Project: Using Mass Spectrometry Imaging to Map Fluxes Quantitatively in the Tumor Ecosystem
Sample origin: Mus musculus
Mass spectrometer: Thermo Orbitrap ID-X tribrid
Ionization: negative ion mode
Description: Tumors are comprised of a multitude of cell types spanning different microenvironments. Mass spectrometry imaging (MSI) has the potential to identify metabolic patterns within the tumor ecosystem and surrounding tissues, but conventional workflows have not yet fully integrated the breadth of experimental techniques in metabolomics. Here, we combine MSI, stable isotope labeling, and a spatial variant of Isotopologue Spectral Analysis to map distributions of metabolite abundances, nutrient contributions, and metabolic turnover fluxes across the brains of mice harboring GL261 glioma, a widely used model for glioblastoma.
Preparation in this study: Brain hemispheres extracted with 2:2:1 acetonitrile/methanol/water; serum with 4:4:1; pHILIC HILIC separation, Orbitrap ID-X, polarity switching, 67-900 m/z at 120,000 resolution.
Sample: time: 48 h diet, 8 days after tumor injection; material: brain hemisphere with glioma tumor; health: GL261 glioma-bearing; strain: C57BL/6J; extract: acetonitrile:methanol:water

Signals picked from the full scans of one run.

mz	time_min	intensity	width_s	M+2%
416.867	12.96	1.2e4	12	-
95.980	12.96	7.1e3	23	-
94.993	12.96	5.5e3	61	-
133.014	12.96	4.5e3	10	-
592.830	12.96	4.4e3	10	-
99.020	12.96	3.8e3	14	-
614.812	12.96	2.7e3	8	-
516.826	12.96	2.6e3	8	-
143.108	12.96	1.7e3	16	-
166.957	12.99	2.1e4	8	-
112.986	12.99	1.3e4	25	-
438.849	12.99	6.4e3	10	-
460.831	12.99	6.1e3	8	-
178.051	12.99	4.6e3	63	-
179.056	12.99	2.8e3	63	-
636.794	12.99	2.7e3	6	-
100.985	13.02	1.3e4	6	-
144.973	13.02	7.2e3	8	-
93.019	13.02	5.3e3	25	-
96.977	13.02	4.5e3	12	-
94.030	13.02	1.8e3	93	-
536.814	13.06	7.4e3	13	-
84.991	13.06	7.0e3	8	-
346.867	13.06	4.5e3	8	-
399.849	13.06	4.5e3	8	-
452.831	13.06	3.5e3	10	-
419.845	13.06	2.8e3	6	-
558.795	13.06	2.5e3	22	-
388.858	13.06	2.2e3	8	-
472.827	13.06	2.2e3	6	-
164.978	13.09	2.4e4	6	-
122.966	13.09	1.2e4	8	-
373.867	13.09	1.1e4	24	-
426.850	13.09	8.2e3	24	-
123.902	13.09	6.9e3	47	-
105.936	13.09	6.6e3	12	-
468.840	13.09	2.6e3	22	-
178.928	13.09	2.5e3	34	-
638.779	13.09	2.1e3	20	-
140.978	13.12	1.4e4	12	-
190.955	13.12	9.2e3	8	-
479.832	13.12	6.1e3	22	-
202.952	13.15	1.9e4	8	-
163.994	13.15	8.4e3	8	-
294.895	13.15	5.0e3	16	-
268.917	13.15	3.5e3	18	-
154.947	13.15	2.8e3	26	-
197.942	13.15	2.0e3	10	-
658.774	13.15	1.5e3	23	-
164.975	13.19	7.1e3	9	-
320.886	13.19	5.1e3	30	-
87.045	13.19	2.0e3	57	-
198.943	13.19	1.9e3	36	-
632.791	13.19	1.9e3	18	-
182.989	13.22	2.4e4	7	-
334.889	13.22	2.2e4	7	-
236.931	13.22	2.1e4	34	-
218.921	13.22	1.7e4	24	-
126.905	13.22	1.2e4	29	-
400.853	13.22	8.4e3	13	-
665.778	13.22	5.4e3	13	-
559.813	13.22	4.4e3	16	-
143.032	13.22	4.1e3	20	-
286.908	13.22	3.0e3	13	-
685.772	13.22	2.9e3	16	-
287.899	13.22	2.7e3	22	-
280.895	13.22	2.3e3	20	-
386.859	13.22	1.7e3	19	-
222.915	13.22	1.6e3	32	-
298.906	13.25	1.6e4	30	-
470.843	13.25	8.2e3	18	-
536.815	13.25	6.5e3	18	-
302.903	13.25	6.5e3	20	-
368.383	13.25	6.5e3	16	-
278.942	13.25	5.7e3	26	-
124.983	13.25	5.5e3	18	-
99.043	13.25	5.0e3	22	-
521.823	13.25	4.4e3	22	-
468.855	13.25	3.7e3	13	-
355.901	13.25	3.7e3	13	-
642.778	13.25	3.6e3	24	-
552.811	13.25	2.8e3	11	-
74.991	13.25	2.8e3	9	-
408.883	13.25	2.5e3	18	-
256.960	13.25	2.4e3	49	-
771.742	13.25	2.3e3	16	-
211.953	13.25	1.9e3	11	-
627.786	13.25	1.7e3	17	-
82.974	13.25	1.6e3	14	-
310.935	13.28	2.2e4	16	-
296.919	13.28	2.1e4	14	-
484.850	13.28	2.1e4	13	-
203.987	13.28	2.0e4	16	-
824.728	13.28	1.9e4	14	-
163.994	13.28	1.9e4	14	-
546.826	13.28	1.8e4	13	-
364.877	13.28	1.8e4	18	-
324.885	13.28	1.7e4	20	-
168.973	13.28	1.4e4	16	-
138.999	13.28	1.4e4	16	-
171.960	13.28	1.2e4	13	-
362.891	13.28	1.2e4	14	-
393.864	13.28	9.5e3	24	-
104.043	13.28	9.2e3	14	-
340.881	13.28	8.5e3	26	-
718.759	13.28	8.3e3	9	-
230.948	13.28	7.5e3	14	-
244.963	13.28	7.2e3	16	-
482.872	13.28	7.2e3	14	-
470.841	13.28	7.1e3	22	-
181.009	13.28	6.6e3	18	-
453.850	13.28	5.7e3	14	-
277.925	13.28	5.5e3	13	-
264.926	13.28	5.4e3	28	-
654.790	13.28	5.4e3	13	-
446.846	13.28	5.3e3	22	-
295.405	13.28	4.3e3	9	-
184.965	13.28	4.0e3	20	-
579.811	13.28	3.9e3	18	-
152.978	13.28	3.6e3	11	-
138.015	13.28	3.5e3	14	-
142.012	13.28	3.5e3	16	-
343.896	13.28	2.7e3	13	-
127.001	13.28	2.4e3	20	-
130.051	13.28	2.0e3	22	-
315.402	13.28	2.0e3	9	-
791.738	13.28	2.0e3	15	-
134.973	13.28	1.9e3	20	-
754.081	13.28	1.8e3	7	-
127.897	13.28	1.6e3	26	-
187.022	13.28	1.6e3	20	-
83.724	13.28	1.6e3	13	-
165.014	13.28	1.6e3	13	-
84.991	13.31	3.3e4	20	-
188.936	13.31	2.4e4	16	-
206.950	13.31	2.2e4	14	-
269.959	13.31	2.2e4	14	-
356.904	13.31	1.8e4	14	-
376.906	13.31	1.8e4	14	-
314.900	13.31	1.5e4	13	-
824.721	13.31	1.5e4	14	-
334.887	13.31	1.4e4	14	-
250.940	13.31	1.3e4	16	-
98.022	13.31	1.2e4	16	-
430.849	13.31	1.2e4	28	-
416.900	13.31	1.2e4	14	-
309.951	13.31	1.1e4	14	-
402.884	13.31	1.0e4	13	-
228.958	13.31	9.1e3	18	-
142.996	13.31	9.1e3	18	-
348.387	13.31	8.6e3	13	-
320.887	13.31	7.7e3	13	-
401.370	13.31	6.8e3	14	-
100.002	13.31	6.5e3	16	-
312.914	13.31	6.4e3	11	-
243.979	13.31	4.1e3	14	-
121.029	13.31	3.8e3	24	-
188.932	13.31	3.2e3	11	-
258.909	13.31	3.0e3	28	-
652.787	13.31	3.0e3	13	-
101.981	13.31	2.4e3	18	-
347.878	13.31	1.9e3	13	-
165.973	13.31	1.9e3	16	-
145.983	13.31	1.6e3	13	-
173.495	13.33	1.3e4	16	-
280.921	13.33	1.1e4	30	-
182.005	13.33	8.7e3	14	-
128.980	13.33	8.6e3	16	-
228.925	13.33	6.3e3	16	-
378.886	13.33	5.4e3	14	-
389.876	13.33	3.8e3	11	-
334.884	13.33	3.6e3	14	-
162.957	13.36	1.7e4	16	-
182.931	13.36	1.1e4	9	-
160.949	13.36	1.1e4	9	-
157.123	13.36	6.5e3	41	-
242.944	13.36	3.8e3	30	-
204.913	13.39	2.8e4	7	-
116.929	13.39	6.7e3	11	-
256.918	13.39	5.0e3	38	-
98.025	13.39	4.6e3	30	-
97.041	13.39	2.9e3	145	-
350.870	13.42	2.7e4	9	-
112.052	13.42	1.4e4	15	-
375.869	13.42	7.1e3	7	-
355.873	13.42	6.2e3	9	-
408.855	13.42	5.9e3	9	-
456.835	13.42	5.8e3	7	-
87.009	13.42	5.7e3	43	-
522.806	13.42	5.3e3	7	-
107.934	13.42	3.4e3	71	-
99.020	13.42	3.3e3	64	-
278.900	13.42	2.7e3	32	-
416.842	13.46	2.1e4	9	-
178.934	13.46	1.8e4	7	-
126.905	13.46	9.6e3	15	-
288.896	13.46	8.6e3	9	-
95.980	13.46	7.9e3	48	-
284.899	13.46	6.5e3	9	-
118.957	13.46	5.9e3	7	-
266.914	13.46	5.8e3	9	-
75.962	13.46	4.2e3	45	-
173.496	13.46	4.0e3	9	-
246.904	13.46	3.6e3	7	-
125.900	13.46	3.2e3	44	-
171.139	13.46	1.6e3	31	-
326.852	13.49	2.1e4	8	-
94.980	13.49	1.9e4	11	-
366.844	13.49	1.5e4	8	-
432.816	13.49	1.4e4	8	-
162.947	13.49	1.4e4	8	-
180.952	13.49	1.2e4	7	-
274.887	13.49	1.2e4	9	-
166.936	13.49	9.6e3	11	-
100.965	13.49	6.5e3	8	-
206.911	13.49	6.2e3	11	-
94.993	13.49	4.8e3	17	-
380.851	13.49	3.6e3	7	-
206.929	13.49	2.8e3	7	-
286.916	13.49	2.8e3	7	-
220.945	13.49	2.4e3	8	-
103.039	13.52	2.6e4	13	-
342.825	13.52	1.5e4	10	-
158.970	13.52	1.2e4	8	-
194.908	13.52	1.0e4	6	-
114.980	13.52	8.6e3	8	-
154.915	13.52	6.8e3	10	-
244.932	13.52	6.8e3	10	-
234.895	13.52	6.6e3	11	-
304.870	13.52	5.9e3	8	-
200.942	13.52	5.5e3	10	-
296.895	13.52	4.3e3	10	-
262.878	13.52	4.3e3	8	-
464.764	13.52	4.1e3	6	-
344.824	13.52	3.7e3	8	-
140.940	13.52	3.4e3	10	-
356.832	13.52	3.0e3	10	-
252.905	13.52	2.5e3	10	-
280.900	13.52	1.9e3	12	-
93.001	13.55	3.2e4	10	-
276.854	13.55	3.0e4	12	-
222.885	13.55	1.2e4	12	-
282.888	13.55	8.4e3	10	-
196.926	13.55	7.0e3	8	-
134.047	13.55	5.3e3	34	-
480.737	13.55	5.1e3	6	-
398.792	13.55	4.7e3	10	-
420.800	13.55	2.9e3	20	-
74.025	13.55	2.2e3	12	-
322.841	13.55	1.9e3	10	-
482.735	13.55	1.9e3	8	-
442.782	13.55	1.7e3	12	-
95.986	13.58	2.7e4	18	-
144.954	13.58	1.5e4	10	-
358.799	13.58	1.2e4	10	-
104.043	13.58	8.3e3	14	-
236.858	13.58	8.0e3	8	-
320.844	13.58	7.4e3	12	-
88.040	13.58	6.1e3	12	-
83.025	13.58	6.1e3	53	-
74.968	13.58	5.3e3	19	-
116.963	13.58	4.9e3	12	-
278.852	13.58	4.3e3	16	-
85.030	13.58	4.2e3	57	-
139.976	13.58	3.6e3	16	-
360.797	13.58	3.1e3	14	-
458.756	13.58	2.5e3	12	-
334.851	13.58	1.8e3	12	-
156.951	13.58	1.6e3	10	-
260.906	13.62	3.0e4	16	-
292.828	13.62	2.8e4	14	-
154.915	13.62	2.8e4	14	-
100.965	13.62	2.1e4	16	-
114.980	13.62	1.7e4	16	-
210.882	13.62	8.4e3	14	-
374.773	13.62	8.2e3	16	-
294.826	13.62	7.5e3	14	-
214.911	13.62	6.8e3	24	-
156.914	13.62	3.9e3	14	-
376.771	13.62	3.8e3	14	-
474.730	13.62	3.7e3	10	-
414.766	13.62	3.6e3	18	-
262.904	13.62	3.5e3	18	-
338.815	13.62	3.5e3	16	-
298.862	13.62	3.3e3	18	-
496.713	13.62	3.2e3	14	-
258.927	13.62	3.1e3	16	-
240.857	13.62	2.8e3	8	-
242.895	13.62	2.2e3	20	-
97.984	13.62	2.1e3	16	-
296.874	13.62	1.8e3	16	-
212.880	13.62	1.6e3	12	-
430.739	13.62	1.6e3	12	-
102.020	13.62	1.5e3	39	-
182.910	13.65	6.3e3	16	-
198.901	13.65	2.6e3	10	-
82.030	13.65	1.9e3	48	-
133.014	13.65	1.9e3	19	-
512.687	13.65	1.9e3	12	-
72.969	13.68	1.4e4	23	-
336.818	13.68	1.3e4	16	-
198.903	13.68	1.2e4	17	11
94.993	13.68	6.4e3	12	-
436.774	13.68	6.2e3	16	-
212.910	13.71	8.5e3	20	-
236.856	13.71	3.0e3	16	-
438.772	13.71	2.4e3	16	-
308.833	13.71	1.8e3	16	-
488.739	13.71	1.7e3	12	-
105.044	13.71	1.6e3	46	-
126.905	13.75	1.1e4	10	-
250.869	13.75	9.3e3	22	-
306.835	13.75	7.8e3	18	-
116.962	13.75	4.6e3	10	-
272.892	13.75	4.6e3	26	-
350.825	13.75	4.3e3	18	-
116.963	13.75	4.1e3	10	-
121.029	13.75	3.8e3	23	-
173.496	13.75	3.7e3	18	-
160.955	13.75	3.1e3	12	-
488.736	13.75	2.5e3	14	-
450.781	13.75	2.1e3	16	-
216.925	13.78	2.2e4	10	-
123.902	13.78	7.7e3	18	-
312.869	13.78	6.4e3	22	-
93.019	13.78	5.5e3	26	-
372.807	13.78	3.2e3	24	-
102.056	13.78	3.2e3	66	-
388.781	13.78	3.2e3	16	-
103.043	13.78	3.0e3	16	-
91.024	13.78	2.5e3	16	-
310.890	13.78	2.2e3	18	-
502.744	13.78	2.0e3	10	-
428.773	13.78	2.0e3	10	-
91.030	13.78	1.7e3	16	-
510.718	13.78	1.6e3	18	-
161.945	13.78	1.6e3	18	-
90.971	13.81	6.9e3	29	-
87.009	13.81	5.3e3	14	-
133.014	13.81	4.9e3	10	-
91.040	13.81	4.8e3	42	-
98.025	13.81	4.7e3	16	-
166.054	13.81	4.7e3	29	-
317.860	13.81	1.8e3	28	-
94.993	13.85	1.2e4	10	-
290.861	13.85	8.4e3	14	-
176.961	13.85	5.4e3	14	-
426.833	13.85	5.2e3	12	-
464.788	13.85	4.1e3	10	-
486.770	13.85	2.9e3	8	-
80.965	13.85	2.9e3	36	-
179.056	13.85	2.6e3	20	-
356.833	13.85	1.9e3	10	-
149.047	13.85	1.6e3	43	-
94.030	13.85	1.6e3	12	-
448.814	13.88	5.5e3	10	-
470.796	13.88	2.4e3	6	-
272.879	13.88	2.0e3	14	-
252.905	13.88	1.8e3	20	-
412.799	13.88	1.7e3	8	-
624.777	13.88	1.7e3	10	-
94.980	13.92	2.9e4	8	-
410.859	13.92	7.8e3	14	-
388.877	13.92	7.3e3	20	-
105.936	13.92	4.6e3	24	-
99.926	13.92	3.8e3	16	-
216.922	13.92	3.4e3	10	-
154.947	13.92	2.8e3	12	-
234.932	13.92	2.6e3	14	-
109.041	13.92	1.9e3	44	-
340.858	13.92	1.8e3	12	-
430.833	13.92	1.6e3	10	-
191.020	13.95	1.5e4	6	-
175.960	13.95	6.3e3	28	-
91.040	13.95	6.1e3	24	-
83.025	13.95	5.8e3	24	-
274.887	13.95	5.8e3	14	-
166.054	13.95	5.7e3	20	-
98.025	13.95	5.4e3	12	-
157.123	13.95	4.8e3	12	-
432.841	13.95	4.8e3	16	-
586.822	13.95	3.5e3	18	-
96.970	13.95	3.4e3	22	-
564.840	13.95	2.6e3	14	-
200.953	13.95	2.1e3	48	-
608.803	13.95	2.0e3	18	-
244.906	13.95	1.7e3	12	-
454.823	13.95	1.7e3	16	-
452.815	13.95	1.7e3	18	-
194.906	13.98	1.9e4	14	-
144.975	13.98	1.2e4	40	-
176.961	13.98	6.7e3	18	-
134.047	13.98	6.2e3	20	-
87.009	13.98	6.2e3	10	-
117.929	13.98	4.3e3	10	-
157.949	13.98	4.1e3	44	-
92.025	13.98	4.1e3	67	-
121.029	13.98	3.8e3	14	-
138.935	13.98	3.7e3	32	-
121.041	13.98	3.2e3	65	-
